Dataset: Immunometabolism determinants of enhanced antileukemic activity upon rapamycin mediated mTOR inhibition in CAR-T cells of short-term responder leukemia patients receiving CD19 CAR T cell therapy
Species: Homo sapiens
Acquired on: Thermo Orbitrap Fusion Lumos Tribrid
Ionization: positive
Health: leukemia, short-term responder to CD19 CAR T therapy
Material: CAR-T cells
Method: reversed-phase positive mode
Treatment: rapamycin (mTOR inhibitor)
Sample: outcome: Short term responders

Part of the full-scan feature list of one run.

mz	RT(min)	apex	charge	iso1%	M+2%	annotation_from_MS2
128.951	0.06	5.3e6	1	3	-
130.966	0.06	2.3e6	-	-	-
162.998	0.06	2.1e6	-	-	-
141.959	0.07	4.7e7	1	3	4
113.964	0.07	2.6e7	1	2	-
158.961	0.07	2.3e7	1	3	-
182.985	0.07	1.3e7	1	4	30
186.956	0.07	9.4e6	1	4	-
159.969	0.07	7.0e6	1	3	17
139.963	0.07	3.0e6	-	-	-
236.939	0.07	2.0e6	-	-	-
268.246	0.09	3.1e6	1	16	-
139.982	0.10	4.5e6	-	-	-
141.959	0.30	8.0e6	-	-	-
139.982	0.42	4.5e6	-	-	-
139.982	0.52	4.7e6	-	-	-
158.961	0.55	9.8e6	-	-	-
141.959	0.55	6.7e6	-	-	-
141.959	0.72	7.0e6	-	-	-
141.959	0.76	7.1e6	-	-	-
371.101	0.86	2.8e7	1	31	-
113.964	0.88	2.2e6	-	-	-
128.019	0.92	3.4e7	1	3	16
110.009	0.92	2.4e7	1	3	15
151.035	0.92	1.3e7	1	3	15
105.003	0.92	5.6e6	1	1	18
129.020	0.92	4.6e6	1	8	4
125.986	0.92	4.3e6	1	4	-
132.998	0.92	3.7e6	1	2	14
111.009	0.92	3.2e6	1	8	4
156.014	0.92	2.4e6	1	2	14
373.098	0.94	4.9e6	1	24	6
272.944	0.98	3.7e6	1	12	13
408.919	0.98	2.3e6	1	20	12
600.883	1.04	1.4e7	1	12	-
1144.779	1.04	4.9e6	1	21	-
975.315	1.04	2.8e6	2	99	-
805.347	1.04	2.8e6	2	50	-
1212.766	1.04	2.7e6	1	26	-
1246.761	1.04	2.6e6	-	-	-
1043.302	1.04	2.5e6	2	68	-
1077.295	1.04	2.1e6	2	68	-
1121.436	1.04	2.0e6	-	-	-
980.137	1.04	2.0e6	-	-	-
974.813	1.05	1.8e7	1	16	5
668.870	1.05	1.4e7	1	12	-
736.858	1.05	1.3e7	1	12	-
1042.800	1.05	1.3e7	1	13	-
804.845	1.05	1.0e7	1	14	-
872.832	1.05	1.0e7	1	16	-
1008.806	1.05	7.7e6	1	19	-
940.819	1.05	7.6e6	1	19	-
1110.787	1.05	7.5e6	1	23	-
1076.792	1.05	5.7e6	1	25	-
1178.773	1.05	4.9e6	1	21	-
1118.774	1.05	4.3e6	1	25	-
703.365	1.05	3.8e6	-	-	-
779.340	1.05	3.4e6	2	68	-
745.346	1.05	3.2e6	2	77	-
635.378	1.05	3.1e6	-	-	-
1220.755	1.05	2.9e6	1	28	-
771.353	1.05	2.8e6	-	-	-
601.385	1.05	2.6e6	2	61	-
907.327	1.05	2.6e6	2	162	-
1009.308	1.05	2.5e6	-	-	-
532.895	1.05	2.4e6	-	-	-
1254.748	1.05	2.3e6	1	33	-
1314.747	1.05	2.2e6	-	-	-
1288.742	1.05	2.1e6	-	-	-
1025.462	1.05	2.1e6	-	-	-
1070.786	1.05	2.0e6	-	-	-
983.301	1.05	2.0e6	2	100	-
1280.753	1.05	2.0e6	-	-	-
1119.275	1.05	2.0e6	-	-	-
226.952	1.05	2.5e8	1	3	1
430.914	1.05	8.8e7	1	7	3
362.926	1.05	6.9e7	1	6	2
702.864	1.05	6.7e7	1	12	4
634.876	1.05	5.9e7	1	11	4
566.889	1.05	5.7e7	1	9	4
770.851	1.05	5.5e7	1	14	5
498.901	1.05	5.3e7	1	8	4
838.838	1.05	5.0e7	1	15	5
158.964	1.05	4.2e7	1	2	-
906.825	1.05	3.1e7	1	14	5
294.939	1.05	2.6e7	1	5	-
642.863	1.05	1.4e7	1	15	-
676.857	1.05	1.4e7	1	19	-
744.845	1.05	1.4e7	1	18	-
710.851	1.05	1.3e7	1	21	-
778.838	1.05	1.2e7	1	19	-
175.119	1.05	1.1e7	-	-	-
812.832	1.05	1.1e7	1	21	-
608.870	1.05	1.1e7	1	15	-
846.825	1.05	1.0e7	1	18	-
880.819	1.05	9.6e6	1	30	-
914.812	1.05	8.8e6	1	20	-
948.806	1.05	8.2e6	1	20	-
982.800	1.05	8.0e6	1	25	-
393.083	1.05	6.6e6	1	28	-
1016.793	1.05	6.2e6	1	27	-
1050.787	1.05	5.2e6	1	29	-
219.083	1.05	4.8e6	-	-	-
1152.767	1.05	4.5e6	1	26	-
1084.780	1.05	4.4e6	1	34	-
197.101	1.05	4.1e6	-	-	-
711.352	1.05	3.8e6	2	74	-
669.372	1.05	3.8e6	2	46	-
1186.761	1.05	3.5e6	1	38	-
1194.748	1.05	3.5e6	1	33	-
737.359	1.05	3.4e6	2	45	-
677.359	1.05	3.3e6	2	81	-
839.340	1.05	3.0e6	-	-	-
873.333	1.05	3.0e6	2	54	-
1160.753	1.05	2.9e6	1	40	-
881.321	1.05	2.8e6	2	103	-
941.321	1.05	2.6e6	-	-	-
949.308	1.05	2.5e6	2	66	-
1017.295	1.05	2.5e6	2	66	-
609.371	1.05	2.5e6	2	68	-
1262.736	1.05	2.2e6	1	46	-
1085.282	1.05	2.1e6	2	73	-
718.838	1.06	2.3e7	1	18	11
650.850	1.06	2.1e7	1	15	8
786.825	1.06	2.1e7	1	19	10
854.812	1.06	1.9e7	1	18	12
922.799	1.06	1.5e7	1	18	9
990.787	1.06	1.0e7	1	22	9
752.831	1.06	8.0e6	1	28	-
684.844	1.06	7.9e6	1	28	-
574.876	1.06	7.5e6	-	-	-
820.819	1.06	6.7e6	1	26	-
1058.774	1.06	6.4e6	1	27	-
616.856	1.06	5.7e6	1	36	-
888.806	1.06	5.5e6	1	32	-
1126.761	1.06	4.3e6	1	43	-
956.793	1.06	4.3e6	1	41	-
1024.780	1.06	3.9e6	1	49	-
643.365	1.06	3.9e6	2	56	-
828.806	1.06	3.2e6	-	-	-
915.314	1.06	3.1e6	2	59	-
813.333	1.06	3.1e6	2	77	-
1092.766	1.06	2.6e6	-	-	-
847.327	1.06	2.5e6	2	73	-
658.837	1.06	2.5e6	1	35	-
787.327	1.06	2.0e6	-	-	-
855.314	1.06	2.0e6	-	-	-
242.926	1.07	5.4e7	1	3	6
446.888	1.07	2.9e7	1	6	7
378.900	1.07	2.2e7	1	6	7
582.863	1.07	2.0e7	1	11	7
514.875	1.07	1.7e7	1	10	9
310.913	1.07	1.2e7	1	4	7
258.899	1.07	5.8e6	-	-	-
462.862	1.07	5.4e6	-	-	-
174.938	1.07	5.0e6	-	-	-
802.799	1.07	4.5e6	-	-	-
734.812	1.07	4.3e6	-	-	-
870.786	1.07	4.1e6	-	-	-
760.819	1.07	4.0e6	1	24	-
394.874	1.07	3.8e6	-	-	-
726.825	1.07	3.7e6	1	24	-
666.824	1.07	3.6e6	-	-	-
692.831	1.07	3.6e6	-	-	-
598.837	1.07	3.2e6	-	-	-
530.849	1.07	3.1e6	-	-	-
862.799	1.07	3.1e6	1	34	-
794.812	1.07	3.0e6	1	33	-
896.793	1.07	2.8e6	1	31	-
938.773	1.07	2.7e6	-	-	-
964.780	1.07	2.6e6	1	33	-
1006.761	1.07	2.3e6	-	-	-
326.887	1.07	2.3e6	-	-	-
930.786	1.07	2.3e6	-	-	-
624.844	1.07	2.0e6	-	-	-
704.916	1.08	3.7e6	-	-	-
636.929	1.08	3.2e6	-	-	-
772.903	1.08	3.2e6	-	-	-
738.910	1.08	3.1e6	-	-	-
670.923	1.08	2.8e6	-	-	-
806.897	1.08	2.8e6	-	-	-
798.911	1.08	2.6e6	-	-	-
840.891	1.08	2.6e6	-	-	-
594.948	1.08	2.5e6	-	-	-
602.935	1.08	2.5e6	-	-	-
696.929	1.08	2.4e6	-	-	-
832.904	1.08	2.3e6	-	-	-
1010.858	1.08	2.3e6	-	-	-
730.923	1.08	2.2e6	-	-	-
780.890	1.08	2.1e6	-	-	-
560.954	1.08	2.1e6	-	-	-
900.892	1.08	2.0e6	-	-	-
419.045	1.09	2.1e7	1	13	-
623.007	1.09	1.7e7	1	15	-
487.032	1.09	1.5e7	1	12	-
555.020	1.09	1.5e7	1	13	4
690.994	1.09	1.2e7	1	19	-
758.982	1.09	1.1e7	1	19	-
826.969	1.09	9.1e6	1	19	-
894.956	1.09	7.2e6	-	-	-
104.107	1.09	7.0e6	1	7	-
638.981	1.09	4.9e6	-	-	-
435.019	1.09	4.7e6	-	-	-
570.994	1.09	3.5e6	-	-	-
774.956	1.09	3.2e6	-	-	-
962.944	1.09	3.1e6	-	-	-
662.936	1.09	3.0e6	-	-	-
503.006	1.09	2.9e6	-	-	-
628.942	1.09	2.9e6	-	-	-
842.943	1.09	2.9e6	-	-	-
706.968	1.09	2.8e6	-	-	-
910.930	1.09	2.4e6	-	-	-
283.070	1.10	8.1e7	1	8	5
351.057	1.10	2.6e7	1	9	4
299.044	1.10	2.1e7	1	9	8
611.138	1.10	8.2e6	-	-	-
679.125	1.10	6.3e6	-	-	-
747.113	1.10	5.8e6	-	-	-
815.100	1.10	5.6e6	-	-	-
367.031	1.10	4.4e6	-	-	-
261.088	1.11	1.8e8	1	8	5	C8H18N2O4S [M+Na]+
543.150	1.11	1.5e7	1	17	-
521.168	1.11	1.0e7	1	18	9
219.027	1.11	5.5e6	-	-	-
803.231	1.11	3.7e6	-	-	-
271.040	1.11	3.2e6	-	-	-
559.124	1.11	3.0e6	-	-	-
225.035	1.11	2.9e6	-	-	-
781.248	1.11	2.5e6	-	-	-
191.040	1.11	2.2e6	-	-	-
279.059	1.11	2.0e6	-	-	-
239.106	1.12	4.5e8	1	8	4
203.053	1.12	8.7e7	1	7	1
477.204	1.12	3.0e7	1	20	7	C16H37N4O8S2+
277.062	1.12	2.0e7	-	-	-
499.187	1.12	1.8e7	1	21	7
169.986	1.12	3.7e6	-	-	-
408.085	1.12	3.5e6	-	-	-
430.066	1.12	2.7e6	-	-	-
155.043	1.12	2.1e6	-	-	-
169.058	1.13	7.9e6	1	4	-
383.116	1.13	5.2e6	1	13	-
385.175	1.13	4.3e6	1	12	-
133.061	1.13	4.3e6	-	-	-
380.125	1.13	3.5e6	-	-	-
386.102	1.13	2.2e6	-	-	-
147.076	1.14	2.6e7	1	6	-	C5H10N2O3 [M+H]+
134.045	1.14	6.0e6	1	5	-
386.159	1.14	4.1e6	1	12	-
162.112	1.14	3.5e6	-	-	-
142.026	1.14	2.9e6	-	-	-
120.065	1.14	2.4e6	-	-	-
136.048	1.14	2.3e6	-	-	-
540.172	1.14	2.1e6	1	18	-
126.022	1.15	1.2e7	1	3	4
141.959	1.15	2.3e6	-	-	-
148.060	1.16	1.1e8	1	5	1	glutamic acid, C5H9NO4 [M+H]+
280.092	1.16	7.2e7	1	9	-	C8H20NO6P [M+Na]+
130.050	1.16	3.6e7	1	6	-	C5H8NO3+
296.066	1.16	1.1e7	-	-	-
206.055	1.16	9.5e6	1	6	-
132.065	1.16	7.6e6	1	6	-
255.101	1.16	6.0e6	1	9	-
170.042	1.16	5.6e6	1	6	-
221.019	1.16	2.5e6	-	-	-
102.055	1.16	2.4e6	-	-	-
184.073	1.17	4.1e7	1	5	-	Phosphocholine, C5H14NO4P [M+H]+
310.057	1.17	4.4e6	1	10	-
270.064	1.17	4.2e6	1	8	-	C8H16NO7S+
288.075	1.17	2.5e6	1	11	-
205.068	1.17	2.1e6	-	-	-
258.110	1.18	1.4e8	1	9	1	C8H21NO6P+
309.129	1.18	3.7e6	1	10	-	C11H21N2O8+
279.047	1.18	3.2e6	-	-	-
142.948	1.19	7.3e6	-	-	-
262.907	1.19	4.4e6	-	-	-
261.037	1.19	3.9e6	1	6	-
196.961	1.20	9.3e6	-	-	-
118.086	1.20	7.0e6	1	6	-
120.966	1.20	4.0e6	-	-	-
240.925	1.20	2.1e6	-	-	-
132.077	1.24	4.7e6	1	5	-	Creatine, C4H9N3O2 [M+H]+
310.113	1.25	2.4e6	1	12	-
116.071	1.28	9.0e6	1	4	-	C5H10NO2+
242.115	1.34	5.8e6	1	8	-	C8H21NO5P+
268.246	1.35	2.6e6	-	-	-
141.959	1.41	6.0e6	-	-	-
158.961	1.45	4.6e6	-	-	-
141.959	1.47	1.1e7	1	3	5
118.943	1.47	3.2e6	-	-	-
113.964	1.47	2.8e6	-	-	-
182.985	1.47	2.1e6	-	-	-
158.961	1.49	5.4e6	-	-	-
371.101	1.50	3.5e7	1	33	17
356.070	1.50	2.1e6	-	-	-
126.136	1.57	4.1e8	1	6	1
125.131	1.57	8.0e6	-	-	-
148.118	1.57	3.7e6	1	6	-
118.086	1.59	3.2e6	-	-	-
355.070	1.61	7.5e6	-	-	-
127.140	1.62	5.8e6	-	-	-
370.052	1.64	4.2e6	1	13	-
325.043	1.64	3.5e6	1	11	-
348.070	1.65	1.3e8	1	11	2	C10H15N5O7P+
136.062	1.65	3.0e6	1	7	-
139.982	1.66	2.8e6	-	-	-
192.159	1.68	4.9e6	1	10	-	Triisopropanolamine, C9H21NO3 [M+H]+
288.189	1.69	7.9e7	1	12	2
270.179	1.69	4.9e7	1	12	2
204.123	1.69	5.2e6	1	9	-	C9H18NO4+
252.168	1.69	2.7e6	1	12	-
224.173	1.69	2.2e6	1	12	-
137.046	1.70	2.5e7	1	6	-
308.091	1.70	2.1e7	1	11	4
150.058	1.70	5.1e6	1	5	11	Methionine, C5H11NO2S [M+H]+
123.055	1.70	3.5e6	1	7	-	Nicotinamide, C6H6N2O [M+H]+
364.065	1.71	4.9e6	1	11	-
176.055	1.71	3.3e6	1	7	-
158.961	1.72	5.9e6	-	-	-
219.041	1.80	4.5e7	1	7	2
214.086	1.80	2.5e7	1	7	2
446.023	1.80	1.0e7	1	43	7
415.094	1.80	3.9e6	1	15	6
197.059	1.80	3.9e6	1	7	-
179.049	1.80	3.8e6	1	6	-
132.037	1.80	3.5e6	1	6	-
141.015	1.80	3.3e6	1	6	-
202.180	1.80	3.0e6	1	11	-	4-Hydroxy-1-(2-hydroxyethyl)-2,2,6,6-tetramethylpiperidine, C11H23NO2 [M+H]+
131.031	1.80	3.0e6	1	7	-
292.005	1.80	2.2e6	1	10	15
437.028	1.80	2.7e6	1	19	7
402.033	1.80	2.7e6	1	14	4
247.008	1.80	2.3e6	-	-	-
295.976	1.81	4.0e6	1	6	3
216.033	1.81	2.0e6	2	14	-
139.982	1.83	3.8e6	-	-	-
158.961	1.88	4.0e6	-	-	-
158.961	1.98	5.5e6	-	-	-
130.050	2.00	1.6e7	1	5	1
113.964	2.00	3.4e6	1	3	-
182.985	2.00	2.2e6	1	6	-
182.081	2.02	7.2e6	1	19	-	Tyrosine, C9H11NO3 [M+H]+
158.961	2.06	6.5e6	-	-	-
307.083	2.09	7.8e6	2	25	-
139.982	2.13	4.9e6	-	-	-
222.984	2.20	2.1e6	1	9	-
420.074	2.22	4.4e6	1	16	4
307.038	2.22	3.9e6	1	10	7
283.058	2.22	3.9e6	1	8	2
299.030	2.22	3.0e6	1	8	9
316.033	2.22	2.8e6	1	8	2
113.964	2.28	2.7e6	-	-	-
158.961	2.39	6.9e6	-	-	-
132.102	2.40	1.2e7	1	7	-
158.961	2.54	6.9e6	-	-	-
141.959	2.55	5.6e6	1	3	-
268.104	2.58	5.1e6	1	11	2
113.964	2.60	2.2e6	-	-	-
132.102	2.62	1.3e7	1	7	-	C6H14NO2+
113.964	2.64	2.4e6	-	-	-
141.959	2.65	5.8e6	-	-	-
139.982	2.70	5.3e6	-	-	-
158.961	2.71	6.9e6	-	-	-
113.964	2.78	2.3e6	-	-	-
158.961	2.84	6.8e6	-	-	-
113.964	2.92	2.3e6	-	-	-
186.956	2.95	2.5e6	-	-	-
113.964	3.01	2.5e6	-	-	-
113.964	3.07	2.2e6	-	-	-
141.959	3.10	5.8e6	1	3	-
137.046	3.11	2.0e7	1	6	-
269.088	3.11	5.2e6	1	10	1
291.070	3.11	3.5e6	1	11	-
141.959	3.22	7.1e6	-	-	-
113.964	3.22	3.2e6	-	-	-
158.961	3.24	6.8e6	-	-	-
113.964	3.47	2.2e6	-	-	-
141.959	3.54	5.4e6	-	-	-
113.964	3.62	2.0e6	-	-	-
158.961	3.70	6.7e6	-	-	-
113.964	3.70	2.1e6	-	-	-
141.959	3.71	5.7e6	-	-	-
113.964	3.97	2.0e6	-	-	-
158.961	4.37	5.3e6	-	-	-
141.959	4.42	4.8e6	1	3	-
116.966	4.66	2.4e6	-	-	-
158.961	4.81	4.8e6	-	-	-
135.945	4.87	2.2e6	-	-	-
158.961	4.95	4.8e6	-	-	-
116.966	5.01	2.7e6	-	-	-
135.945	5.11	2.3e6	-	-	-
104.058	5.21	6.3e6	1	10	-
167.090	5.25	7.0e8	1	9	-
121.084	5.25	3.2e8	1	7	-
132.052	5.25	8.1e6	1	11	-
104.058	5.25	8.1e6	-	-	-
150.063	5.25	6.1e6	1	11	-
120.081	5.25	5.3e6	-	-	-
168.086	5.25	3.1e6	-	-	-
333.172	5.25	2.0e6	1	22	-
